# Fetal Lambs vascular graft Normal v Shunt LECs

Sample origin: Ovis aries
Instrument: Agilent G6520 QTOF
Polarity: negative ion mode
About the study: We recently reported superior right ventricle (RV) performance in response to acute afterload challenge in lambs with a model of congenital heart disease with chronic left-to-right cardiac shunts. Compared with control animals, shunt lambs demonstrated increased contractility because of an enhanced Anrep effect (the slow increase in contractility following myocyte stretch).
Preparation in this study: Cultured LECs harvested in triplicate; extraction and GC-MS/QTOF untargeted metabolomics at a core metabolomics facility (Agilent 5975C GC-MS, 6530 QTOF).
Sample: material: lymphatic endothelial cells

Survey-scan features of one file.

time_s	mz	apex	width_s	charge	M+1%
695	691.974	1.1e3	70	-	-
697	882.998	8.0e2	15	-	-
699	396.836	1.1e3	70	-	-
699	325.184	9.4e2	46	-	-
699	204.969	8.8e2	13	-	-
702	233.045	1.5e3	105	-	-
703	263.037	1.3e3	8	-	-
703	182.963	9.6e2	34	-	-
705	881.023	1.3e3	91	-	-
705	184.958	9.4e2	52	-	-
705	247.057	8.8e2	23	-	-
706	400.796	1.1e3	10	-	-
708	134.979	1.3e3	52	-	-
708	121.029	1.0e3	15	-	-
708	394.844	9.9e2	31	-	-
708	255.024	8.8e2	58	-	-
712	98.952	1.4e3	97	-	-
712	170.833	1.2e3	86	-	-
712	262.928	9.3e2	17	-	-
713	204.966	9.5e2	28	-	-
714	202.987	1.2e3	14	-	-
715	394.843	1.0e3	70	-	-
716	164.989	1.1e3	23	-	-
716	149.004	8.2e2	54	-	-
717	156.954	1.5e3	96	-	-
717	230.987	8.6e2	13	-	-
719	408.832	1.2e3	25	-	-
721	282.252	1.4e3	44	-	-
721	807.990	1.2e3	111	-	-
722	412.819	1.4e3	74	-	-
722	198.963	8.6e2	24	-	-
723	201.112	8.3e2	70	-	-
724	398.808	1.2e3	17	-	-
724	227.200	1.1e3	56	-	-
724	232.922	9.8e2	10	-	-
724	262.932	9.5e2	59	-	-
724	182.858	8.9e2	57	-	-
724	174.955	8.8e2	18	-	-
724	173.959	8.7e2	36	-	-
725	204.911	1.5e3	35	-	-
